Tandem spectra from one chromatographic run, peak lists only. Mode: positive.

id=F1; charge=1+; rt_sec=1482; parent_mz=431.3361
341.3177 | 116
385.1494 | 75
387.2747 | 89
388.1311 | 46
413.1812 | 999
414.1894 | 151

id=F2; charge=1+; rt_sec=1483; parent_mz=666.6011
236.1955 | 199
353.4092 | 259
384.3323 | 207
463.2789 | 206
508.5881 | 411
530.4210 | 272
533.0672 | 203
564.1992 | 365
568.8182 | 248
574.5474 | 253
605.2414 | 618
608.0274 | 610
621.7219 | 388
623.3123 | 249
633.9465 | 237
648.2316 | 999
649.1072 | 797
651.7325 | 260

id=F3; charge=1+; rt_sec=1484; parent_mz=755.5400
572.4968 | 145
675.3843 | 47
695.3986 | 190
696.3887 | 999
725.3729 | 41
737.1009 | 88
738.1522 | 50
739.2831 | 54

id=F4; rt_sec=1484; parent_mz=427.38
128.9907 | 90
187.0601 | 65
240.0988 | 85
269.0283 | 348
287.0376 | 135
300.3005 | 99
315.2928 | 84
364.1949 | 88
367.9962 | 96
368.9267 | 116
382.1007 | 96
383.1045 | 73
383.9293 | 101
386.0527 | 88
390.9196 | 283
399.2852 | 68
409.0777 | 999
410.1153 | 306

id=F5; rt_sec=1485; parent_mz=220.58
136.9231 | 74
140.0747 | 59
146.0089 | 64
149.1005 | 118
160.0026 | 60
161.0963 | 177
162.1337 | 106
174.0880 | 115
175.0000 | 117
176.0451 | 153
177.0176 | 331
178.1769 | 249
178.9013 | 100
192.0546 | 169
193.0744 | 251
201.9633 | 999
203.0813 | 727
204.0917 | 448

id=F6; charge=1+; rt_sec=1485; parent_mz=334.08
245.2912 | 57
246.2197 | 61
251.0694 | 73
263.1205 | 52
272.1592 | 53
274.1453 | 79
277.2807 | 66
287.0464 | 54
288.2292 | 79
289.1488 | 217
290.1910 | 172
292.1909 | 76
302.1794 | 57
306.2487 | 197
315.2651 | 447
316.1083 | 999
317.0915 | 165
319.1683 | 55

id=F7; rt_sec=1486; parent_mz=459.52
251.0986 | 71
273.1751 | 79
377.0795 | 88
389.3860 | 75
398.0039 | 95
400.1977 | 126
401.0755 | 77
413.2487 | 134
413.9432 | 67
415.2370 | 206
416.0184 | 190
417.3487 | 79
418.2348 | 144
423.1291 | 482
424.0515 | 91
429.1977 | 84
441.2576 | 999
442.1801 | 475

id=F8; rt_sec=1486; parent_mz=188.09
60.0619 | 65
83.9812 | 161
99.8944 | 48
108.1175 | 53
110.9849 | 111
125.9596 | 645
128.0290 | 141
129.1515 | 92
130.0356 | 61
132.0908 | 42
142.0484 | 66
143.0450 | 72
144.1096 | 80
146.1660 | 47
147.0616 | 79
155.9538 | 149
169.9231 | 999
172.0745 | 45

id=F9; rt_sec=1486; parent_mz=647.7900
345.1552 | 177
417.3879 | 158
433.4098 | 190
457.1036 | 451
470.1893 | 165
481.9914 | 131
521.0811 | 338
533.2570 | 112
544.1979 | 244
561.1627 | 141
601.2805 | 142
603.1700 | 377
604.6491 | 325
611.4655 | 181
615.2380 | 363
617.3945 | 137
629.2380 | 999
630.0582 | 515

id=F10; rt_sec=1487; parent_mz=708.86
365.3132 | 216
370.1448 | 220
394.0706 | 276
549.2373 | 269
581.4006 | 166
583.0671 | 299
588.9313 | 206
592.9671 | 157
602.3691 | 168
615.3548 | 247
645.3943 | 202
650.9349 | 414
660.1464 | 391
664.3152 | 169
665.1210 | 189
679.3690 | 163
690.2362 | 999
691.3008 | 773

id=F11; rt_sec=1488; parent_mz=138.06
94.8619 | 52
95.9456 | 999
97.0635 | 383
109.1281 | 191
110.0834 | 311
119.9966 | 320
120.8859 | 250

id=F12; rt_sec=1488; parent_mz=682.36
369.0056 | 242
374.1320 | 326
433.2435 | 255
469.4238 | 999
477.0679 | 465
521.2529 | 275
556.4757 | 211
595.2635 | 385
599.9385 | 255
608.1129 | 233
621.2233 | 395
636.4031 | 517
638.3362 | 257
645.9370 | 436
646.6118 | 347
653.1407 | 209
653.9044 | 268
664.2941 | 615

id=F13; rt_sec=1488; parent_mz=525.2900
174.8615 | 117
272.1848 | 129
350.2309 | 101
363.1501 | 89
372.9345 | 145
453.2798 | 164
458.3974 | 163
461.0876 | 91
479.2361 | 144
479.8100 | 168
481.2285 | 254
489.5943 | 235
496.4604 | 106
497.1350 | 151
506.5439 | 97
507.1370 | 999
507.7627 | 128
508.4498 | 169

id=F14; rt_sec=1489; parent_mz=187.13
88.0251 | 157
103.0871 | 193
111.8869 | 89
125.0531 | 91
126.8322 | 64
145.1257 | 278
145.9039 | 70
154.8080 | 92
159.1355 | 124
165.9270 | 56
168.9473 | 999
170.1126 | 200

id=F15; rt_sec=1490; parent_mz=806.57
315.9265 | 94
334.1992 | 121
394.2043 | 73
458.3918 | 167
470.0544 | 138
550.3125 | 123
561.1141 | 196
674.2775 | 69
680.8050 | 130
687.1961 | 164
722.2000 | 77
732.3659 | 70
736.2363 | 189
744.1376 | 53
760.8743 | 86
775.4175 | 134
788.1663 | 999
790.1580 | 147

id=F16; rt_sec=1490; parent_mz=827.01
500.7973 | 515
572.4631 | 419
599.5783 | 490
607.0750 | 353
608.0562 | 565
662.3943 | 368
666.5569 | 425
704.0459 | 672
747.0875 | 644
747.6772 | 529
759.2220 | 532
776.3078 | 500
777.1409 | 741
781.4711 | 365
798.7512 | 363
807.9081 | 793
808.4531 | 999
809.0873 | 458

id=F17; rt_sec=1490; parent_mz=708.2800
352.0145 | 243
366.0824 | 262
398.9241 | 667
404.1340 | 318
414.3355 | 188
438.3635 | 246
457.2311 | 278
583.0813 | 200
588.4485 | 287
617.4077 | 324
662.0986 | 420
663.8410 | 999
664.4261 | 361
665.3146 | 272
672.8461 | 388
680.1008 | 276
685.0363 | 243
690.3477 | 680

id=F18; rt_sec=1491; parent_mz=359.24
228.2198 | 77
246.1167 | 71
258.0182 | 72
265.1532 | 118
271.1042 | 112
288.2287 | 107
298.3340 | 109
299.2847 | 91
301.2685 | 70
313.1587 | 212
314.0111 | 76
315.2535 | 322
316.3791 | 176
317.2917 | 93
338.1277 | 105
340.1509 | 192
341.0960 | 999
342.1416 | 283

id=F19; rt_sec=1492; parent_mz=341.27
173.0441 | 144
213.0570 | 89
239.2281 | 100
248.8933 | 105
278.2285 | 91
281.1708 | 105
295.2689 | 350
296.1599 | 269
297.2685 | 332
298.3472 | 142
304.8506 | 134
309.1535 | 111
311.1585 | 144
313.2571 | 88
314.2175 | 123
323.1569 | 999
324.1997 | 296
325.3922 | 147

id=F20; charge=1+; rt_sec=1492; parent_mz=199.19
80.9127 | 191
81.9859 | 106
83.0451 | 307
83.9072 | 151
94.0354 | 137
97.0884 | 213
98.0382 | 153
100.0143 | 124
106.9895 | 109
121.8815 | 316
125.1162 | 100
139.1224 | 252
153.2016 | 182
154.0099 | 170
157.0060 | 200
167.1171 | 105
181.1089 | 999
182.1090 | 100

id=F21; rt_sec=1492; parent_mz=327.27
143.0962 | 59
214.9518 | 60
249.1599 | 80
253.2135 | 48
266.1451 | 68
268.0259 | 49
269.0793 | 42
271.1662 | 47
281.1586 | 76
283.0569 | 47
286.0807 | 46
291.2553 | 68
297.2079 | 97
299.0899 | 78
299.9548 | 44
309.1084 | 999
310.1927 | 104

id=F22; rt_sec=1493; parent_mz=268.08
193.9959 | 999
250.1042 | 118

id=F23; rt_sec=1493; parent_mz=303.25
244.0992 | 42
275.1065 | 74
285.2248 | 999
286.0924 | 110

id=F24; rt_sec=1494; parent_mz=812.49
442.2170 | 44
555.0396 | 50
632.1306 | 45
695.4988 | 59
753.5010 | 41
754.4727 | 999
768.3785 | 87
794.2509 | 98

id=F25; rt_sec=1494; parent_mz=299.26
238.9700 | 54
240.1929 | 64
253.0606 | 104
254.2399 | 40
256.1514 | 53
257.0277 | 54
263.2008 | 52
271.1753 | 47
281.1038 | 999
282.2366 | 168

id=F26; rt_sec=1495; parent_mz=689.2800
340.2586 | 223
434.3199 | 274
471.0832 | 300
528.1484 | 416
569.2290 | 235
585.3030 | 272
590.9199 | 344
603.9906 | 202
604.9358 | 233
627.5582 | 700
644.4500 | 192
651.9252 | 300
659.1500 | 319
670.0328 | 278
671.1654 | 999
672.1425 | 418
679.6734 | 306
680.5634 | 607

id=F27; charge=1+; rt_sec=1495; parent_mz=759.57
299.9888 | 302
433.8554 | 831
442.0304 | 316
501.1347 | 645
503.2287 | 345
509.4684 | 399
531.4355 | 700
534.2051 | 311
578.7457 | 267
588.7835 | 648
634.6609 | 333
678.3239 | 361
700.4270 | 380
715.0057 | 999
732.6765 | 317
740.9329 | 502
741.5213 | 828
742.1426 | 375

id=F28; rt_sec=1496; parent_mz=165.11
82.9361 | 281
123.0502 | 261
124.0109 | 471
137.1347 | 132
147.0108 | 189
148.0211 | 999

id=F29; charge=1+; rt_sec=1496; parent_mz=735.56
400.6863 | 284
481.1475 | 897
547.3896 | 655
572.1686 | 310
583.2172 | 627
585.8374 | 682
619.8334 | 348
663.3195 | 570
673.4501 | 380
676.7605 | 471
689.1213 | 280
692.4168 | 745
699.3775 | 934
708.5517 | 516
716.8839 | 999
717.8759 | 802
718.4821 | 411
720.5372 | 809

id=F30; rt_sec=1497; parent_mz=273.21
185.1505 | 59
199.0621 | 394
217.0194 | 66
229.1250 | 81
230.1689 | 55
231.0478 | 87
241.0620 | 999
245.0898 | 51
255.1112 | 240
256.0428 | 76
258.9923 | 90

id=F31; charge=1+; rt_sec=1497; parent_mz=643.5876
336.2295 | 222
361.3880 | 317
455.2627 | 210
475.2242 | 436
509.2228 | 310
525.2002 | 447
527.1367 | 221
539.4105 | 210
574.8623 | 285
583.9714 | 393
597.0511 | 283
598.3633 | 353
599.3174 | 280
600.0804 | 289
613.3679 | 304
624.7225 | 697
625.2228 | 999
626.1924 | 457

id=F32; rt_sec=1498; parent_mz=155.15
72.9002 | 999
84.9197 | 56
109.1467 | 88
112.9781 | 89
124.9172 | 55
126.9928 | 127
136.8636 | 222
137.9994 | 61

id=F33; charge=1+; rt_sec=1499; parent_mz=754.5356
571.4545 | 198
695.3109 | 999

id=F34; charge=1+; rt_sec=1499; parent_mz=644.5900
293.3133 | 170
379.9355 | 200
398.3024 | 179
413.2056 | 182
477.0782 | 225
506.5671 | 164
548.0492 | 181
566.0643 | 224
599.1965 | 150
599.9092 | 201
603.0178 | 262
608.0548 | 241
609.2335 | 309
610.8972 | 361
620.3051 | 185
625.9883 | 999
627.1382 | 685
635.3334 | 328

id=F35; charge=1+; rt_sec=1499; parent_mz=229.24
88.0935 | 62
102.0461 | 85
125.8699 | 55
130.1661 | 92
147.1043 | 72
159.0462 | 198
170.2114 | 72
172.0648 | 165
173.1419 | 68
184.1668 | 115
184.9692 | 201
187.1606 | 140
188.0681 | 114
191.0118 | 73
201.1711 | 370
211.1227 | 999
212.0665 | 255
215.1508 | 176

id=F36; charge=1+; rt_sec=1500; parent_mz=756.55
311.2193 | 60
401.3317 | 67
415.1981 | 92
488.3491 | 69
571.4047 | 46
573.2644 | 482
586.2360 | 96
591.9430 | 57
621.1711 | 102
639.1952 | 63
658.4716 | 105
667.1395 | 65
696.3553 | 99
697.5284 | 999
712.6677 | 49
730.1218 | 48
738.0624 | 448
738.7993 | 179

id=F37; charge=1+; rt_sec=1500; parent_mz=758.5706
309.0788 | 248
323.3347 | 198
350.7883 | 260
356.2877 | 132
415.2820 | 176
416.1140 | 192
512.4025 | 181
562.0607 | 144
575.5075 | 153
634.4365 | 360
661.1656 | 241
675.9857 | 157
684.9665 | 190
696.1514 | 180
713.9542 | 123
728.6487 | 250
740.2981 | 999
740.9768 | 354

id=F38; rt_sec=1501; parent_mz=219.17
159.1241 | 52
163.1641 | 57
169.0017 | 46
174.0293 | 53
176.0755 | 48
177.0295 | 126
178.1641 | 49
187.0581 | 42
191.1097 | 121
201.1004 | 294
202.0044 | 152
203.1570 | 999
204.2230 | 68

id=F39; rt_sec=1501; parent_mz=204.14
125.9742 | 561
138.0096 | 83
161.0830 | 42
162.0838 | 52
167.9554 | 313
176.0966 | 65
185.9306 | 999
189.1456 | 136

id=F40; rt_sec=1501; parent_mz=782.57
358.1724 | 296
388.2520 | 402
417.3175 | 355
444.8643 | 164
564.2482 | 215
565.6726 | 144
586.1092 | 140
622.2505 | 181
648.8618 | 310
665.8962 | 173
675.3474 | 245
684.2224 | 410
702.5690 | 290
723.2372 | 210
754.3996 | 345
762.5628 | 274
764.3650 | 999
765.5573 | 327

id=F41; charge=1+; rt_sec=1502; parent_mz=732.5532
347.3349 | 157
360.1212 | 80
431.3888 | 157
454.1802 | 147
476.2827 | 593
479.5144 | 80
496.4686 | 999
522.2285 | 89
598.5519 | 110
614.2676 | 158
616.5031 | 85
672.1628 | 185
678.0085 | 89
688.2444 | 183
714.1533 | 566
714.8506 | 162
717.3639 | 155
723.8059 | 236

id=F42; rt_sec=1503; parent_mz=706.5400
256.0384 | 136
323.3468 | 164
341.0631 | 153
377.0967 | 145
391.1277 | 279
518.3649 | 263
546.9080 | 288
566.3347 | 134
587.0665 | 132
589.9876 | 161
606.5614 | 164
669.9130 | 257
671.5685 | 140
677.5582 | 263
678.5565 | 305
687.3320 | 426
688.3448 | 999
688.9340 | 348

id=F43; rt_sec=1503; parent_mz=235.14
139.0945 | 66
151.0965 | 128
158.9151 | 77
163.1239 | 139
165.0304 | 80
175.1644 | 150
176.1288 | 134
179.0283 | 601
189.0560 | 144
191.1407 | 220
191.9852 | 171
193.0847 | 279
193.8585 | 73
205.1827 | 141
207.2646 | 192
217.0577 | 999
218.0920 | 232
221.2729 | 74

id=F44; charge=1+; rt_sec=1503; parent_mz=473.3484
370.3462 | 53
392.3323 | 47
402.0613 | 42
413.2618 | 520
414.2364 | 50
428.2582 | 61
429.1305 | 121
430.2674 | 106
431.1876 | 999
432.0835 | 42
437.0923 | 54
438.3950 | 43
446.2093 | 148
455.0456 | 461
455.9673 | 104
458.1111 | 73
473.3505 | 247

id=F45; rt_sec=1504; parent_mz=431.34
343.9476 | 53
371.2072 | 77
372.2547 | 73
387.2055 | 56
388.2456 | 99
395.1774 | 59
413.1902 | 999
413.9664 | 422

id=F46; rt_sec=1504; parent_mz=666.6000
470.2695 | 182
493.0032 | 182
584.2935 | 248
585.5317 | 225
587.1834 | 285
604.1750 | 250
605.4043 | 195
620.0912 | 203
620.7838 | 380
623.2279 | 312
625.4234 | 215
629.4088 | 200
630.2285 | 292
635.5118 | 315
638.3804 | 410
648.0865 | 999
648.8138 | 438
649.4050 | 204

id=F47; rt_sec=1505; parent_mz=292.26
219.1253 | 999
246.9235 | 46
248.1729 | 71
264.2166 | 53
274.1467 | 204
275.2206 | 71

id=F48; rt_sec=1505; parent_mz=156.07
73.9568 | 71
96.0219 | 58
96.9186 | 125
99.9140 | 50
109.8926 | 297
113.9627 | 650
123.8729 | 88
125.9793 | 61
128.0271 | 201
137.8957 | 999
138.9695 | 62
156.0732 | 856

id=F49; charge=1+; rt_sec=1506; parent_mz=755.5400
345.3628 | 88
571.5089 | 64
572.4896 | 228
695.5073 | 130
696.5144 | 999
711.3385 | 73
719.1257 | 109
728.0855 | 40

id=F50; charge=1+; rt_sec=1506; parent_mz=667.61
292.8557 | 142
295.8336 | 201
363.0693 | 212
400.4144 | 201
493.0588 | 199
543.0056 | 169
543.9751 | 145
570.5490 | 219
594.4205 | 239
606.2730 | 162
623.3526 | 426
624.4368 | 255
634.5699 | 203
637.1881 | 262
638.2268 | 142
639.3297 | 314
649.0717 | 999
649.9903 | 558

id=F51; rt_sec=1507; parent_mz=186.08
113.9361 | 41
115.9539 | 101
125.9868 | 217
126.9397 | 161
130.1307 | 101
138.1213 | 151
139.8153 | 67
144.0637 | 553
145.1339 | 44
157.8277 | 95
168.0745 | 999
169.1964 | 57

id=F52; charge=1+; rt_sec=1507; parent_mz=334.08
194.2085 | 62
219.1258 | 95
236.2479 | 165
260.9706 | 74
270.2278 | 93
271.1945 | 81
272.9849 | 63
274.1461 | 178
288.1188 | 132
289.2250 | 103
290.1030 | 195
298.2645 | 116
304.1930 | 83
306.1943 | 162
307.0797 | 77
315.1437 | 473
316.1625 | 999
317.1413 | 173

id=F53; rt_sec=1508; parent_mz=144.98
57.0663 | 102
84.8708 | 737
86.0596 | 113
87.9918 | 230
89.0942 | 135
97.9919 | 50
100.0694 | 173
101.9304 | 167
102.9691 | 307
112.0286 | 50
114.9928 | 83
117.0660 | 194
126.0874 | 92
126.9938 | 999

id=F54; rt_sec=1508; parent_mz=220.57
137.0804 | 74
150.0464 | 63
162.1737 | 148
164.0209 | 146
165.0523 | 87
174.1149 | 87
175.0950 | 78
177.0310 | 166
178.0303 | 273
179.1335 | 203
190.1454 | 101
191.0805 | 78
192.0159 | 194
192.8968 | 228
202.0052 | 999
203.1659 | 626
204.1248 | 500
205.1617 | 69

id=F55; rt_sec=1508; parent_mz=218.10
125.9811 | 566
136.1195 | 147
158.0797 | 105
161.0262 | 221
162.0901 | 118
168.0592 | 999
171.9907 | 162
174.1748 | 123
175.0385 | 121
176.1112 | 440
177.0338 | 161
185.9164 | 411
188.1606 | 169
190.0887 | 233
190.9668 | 135
199.9693 | 771
201.0623 | 113
203.1074 | 168

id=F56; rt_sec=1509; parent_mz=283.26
95.0399 | 75
163.0267 | 78
212.1077 | 69
223.0787 | 171
224.2301 | 114
225.0106 | 123
237.1365 | 138
238.1459 | 123
239.0441 | 157
239.9428 | 122
241.1531 | 75
242.0496 | 97
247.1689 | 256
251.1400 | 117
253.2030 | 68
255.1329 | 67
265.0656 | 999
266.1575 | 156

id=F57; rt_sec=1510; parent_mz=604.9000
351.3759 | 138
396.9767 | 175
400.8904 | 155
459.2790 | 163
461.4281 | 497
484.9589 | 251
536.6023 | 121
544.8274 | 129
545.4050 | 416
546.5491 | 121
558.3960 | 158
559.2461 | 205
561.1114 | 299
568.9625 | 722
569.6313 | 268
576.3423 | 233
586.1576 | 999
587.1412 | 619

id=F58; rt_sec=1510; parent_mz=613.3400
224.0682 | 212
367.3950 | 156
401.0540 | 152
415.0356 | 241
441.4845 | 149
474.2500 | 144
481.4412 | 221
495.2141 | 242
525.2698 | 282
531.0352 | 191
552.8268 | 157
555.0881 | 138
566.9540 | 250
569.1929 | 341
583.1372 | 140
585.3204 | 231
595.0678 | 999
596.2226 | 654

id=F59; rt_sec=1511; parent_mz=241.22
125.0040 | 57
135.1658 | 55
149.0544 | 77
159.0857 | 56
171.1689 | 63
180.9489 | 96
186.1079 | 64
194.9750 | 158
196.1104 | 127
198.8073 | 140
200.1196 | 51
204.9743 | 289
209.1311 | 113
211.0441 | 54
213.1581 | 213
223.1806 | 999
224.0963 | 119
226.1261 | 59

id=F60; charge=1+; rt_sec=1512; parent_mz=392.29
148.9411 | 166
150.1174 | 274
217.2735 | 139
280.1541 | 171
312.0793 | 160
320.2764 | 155
328.3164 | 136
346.3196 | 224
348.1390 | 171
349.2656 | 200
356.2406 | 169
360.4368 | 162
362.1953 | 129
364.0536 | 219
365.3811 | 176
374.1458 | 999
375.1339 | 481
377.7776 | 121

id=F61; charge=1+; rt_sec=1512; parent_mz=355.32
295.1786 | 170
296.0820 | 56
310.3156 | 62
311.1292 | 220
312.3408 | 63
313.1415 | 926
314.1839 | 999
323.0861 | 84
324.0678 | 57
326.3464 | 61
327.1515 | 47
328.0450 | 47
331.1207 | 419
332.0023 | 374
337.1466 | 557
338.1882 | 300
339.1757 | 59
345.7412 | 54

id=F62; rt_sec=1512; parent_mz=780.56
290.0013 | 371
387.8663 | 355
390.0898 | 463
419.7965 | 438
430.2649 | 345
436.4518 | 746
563.9935 | 480
590.4000 | 345
647.3319 | 427
681.4890 | 471
721.5084 | 897
734.7466 | 624
736.3002 | 486
737.3276 | 667
744.3465 | 999
750.3625 | 943
762.3297 | 578
763.0381 | 870

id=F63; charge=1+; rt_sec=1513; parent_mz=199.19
68.9946 | 83
81.9979 | 105
83.0057 | 302
83.9775 | 185
95.8598 | 126
108.0710 | 206
111.1287 | 128
122.0819 | 192
129.1546 | 191
139.0259 | 279
143.1507 | 175
153.0456 | 111
154.9599 | 135
157.0360 | 228
164.1112 | 112
171.0582 | 372
181.0483 | 999
182.1015 | 178

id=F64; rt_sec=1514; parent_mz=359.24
213.2357 | 69
243.9734 | 78
246.1635 | 92
247.2332 | 88
286.2108 | 149
298.3265 | 92
299.9532 | 67
301.2711 | 71
313.1425 | 189
314.1635 | 156
316.3637 | 77
317.3738 | 76
329.3270 | 93
330.3869 | 90
331.1514 | 67
332.1735 | 129
341.2318 | 999
342.2188 | 533

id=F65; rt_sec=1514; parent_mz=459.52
182.8907 | 195
240.1953 | 193
248.3015 | 325
356.2398 | 185
357.2911 | 228
369.9389 | 159
397.2687 | 225
413.3300 | 160
414.0376 | 175
415.1490 | 324
416.4275 | 483
423.1251 | 480
427.1859 | 168
429.9926 | 212
430.8982 | 188
441.2487 | 999
442.2762 | 879
443.3362 | 271

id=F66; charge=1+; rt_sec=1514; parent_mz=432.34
189.9812 | 79
295.2638 | 65
315.0049 | 72
335.2722 | 58
372.1527 | 56
373.4395 | 86
374.3445 | 57
386.2320 | 123
387.2713 | 66
388.2777 | 198
389.2502 | 188
391.3035 | 297
396.1705 | 100
404.3280 | 106
408.8076 | 138
413.6850 | 136
414.2108 | 999
415.0339 | 497

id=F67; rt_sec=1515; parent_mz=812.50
328.3196 | 86
373.3099 | 86
401.4280 | 56
438.3256 | 60
463.1524 | 83
468.1969 | 58
481.0973 | 63
507.3085 | 47
554.4346 | 57
570.3764 | 130
576.1602 | 87
638.0734 | 65
721.1711 | 68
754.3823 | 999
762.8065 | 68
768.6635 | 49
784.2442 | 73
794.1138 | 196

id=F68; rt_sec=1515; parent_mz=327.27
197.0949 | 55
238.1104 | 50
253.0837 | 44
266.3217 | 49
267.1152 | 134
268.0089 | 63
281.1185 | 120
282.0683 | 161
283.1483 | 150
284.0684 | 70
291.2966 | 58
297.1971 | 62
299.1533 | 142
309.1821 | 999
310.2317 | 181
313.0694 | 41

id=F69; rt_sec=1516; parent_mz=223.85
125.0242 | 81
154.0654 | 88
163.1265 | 337
163.9641 | 134
165.0783 | 216
167.1327 | 78
167.9282 | 128
177.1042 | 514
178.1746 | 317
179.1253 | 199
181.0261 | 186
181.9908 | 200
182.9120 | 743
191.1362 | 79
196.1120 | 147
205.1062 | 867
206.0672 | 999
207.0660 | 178

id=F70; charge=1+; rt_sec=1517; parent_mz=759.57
429.4247 | 408
435.3901 | 425
463.0640 | 469
574.2155 | 416
599.4841 | 565
608.9976 | 682
610.1383 | 431
613.8710 | 407
640.1532 | 482
648.9920 | 530
659.6601 | 529
677.6978 | 565
699.1672 | 452
701.2781 | 999
703.1329 | 413
715.3287 | 919
716.5112 | 429
741.2440 | 494

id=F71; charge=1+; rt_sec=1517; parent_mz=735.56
375.1789 | 234
388.0615 | 144
403.2374 | 721
452.9833 | 172
473.1655 | 248
569.3491 | 188
580.5463 | 410
588.2271 | 171
609.1350 | 384
618.9758 | 288
640.3898 | 276
656.1972 | 416
690.3222 | 291
691.6214 | 166
692.4162 | 172
699.3890 | 222
705.5021 | 284
717.5588 | 999

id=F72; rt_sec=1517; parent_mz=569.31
293.2401 | 239
307.1364 | 238
326.9960 | 223
369.3314 | 356
431.4401 | 250
443.1628 | 276
489.3678 | 216
497.0257 | 215
508.1903 | 237
509.1361 | 283
510.2448 | 290
511.4483 | 224
523.3802 | 259
525.3844 | 732
526.8677 | 220
532.6603 | 245
551.1575 | 984
552.2886 | 999

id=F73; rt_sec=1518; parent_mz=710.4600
296.9143 | 256
331.0137 | 726
356.1544 | 278
441.9752 | 400
493.3232 | 309
502.9799 | 361
551.9565 | 246
583.3135 | 298
601.8970 | 289
630.0782 | 240
638.5054 | 247
641.8023 | 262
649.1922 | 451
650.0655 | 280
666.2596 | 275
667.0598 | 221
674.1769 | 296
692.1149 | 999

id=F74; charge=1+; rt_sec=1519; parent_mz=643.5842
400.1454 | 206
420.9914 | 259
428.2852 | 190
428.9163 | 140
514.6812 | 122
540.2156 | 248
545.9871 | 149
581.8790 | 191
585.1735 | 431
598.0305 | 277
599.2320 | 170
600.3838 | 430
607.1647 | 181
613.0156 | 132
614.4535 | 132
615.4126 | 186
625.1014 | 999
625.8113 | 421

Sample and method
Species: Ircinia campana
Acquired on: 7T LTQ FT Ultra, Thermo Fisher Scientific
Method: reverse phase LC, positive ESI, FT-ICR
Material: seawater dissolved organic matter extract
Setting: near-shore hard bottom reef
Treatment: inhalant reef water
Dataset: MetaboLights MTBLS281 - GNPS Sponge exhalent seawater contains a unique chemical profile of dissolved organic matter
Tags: Coral reef sea water
Repository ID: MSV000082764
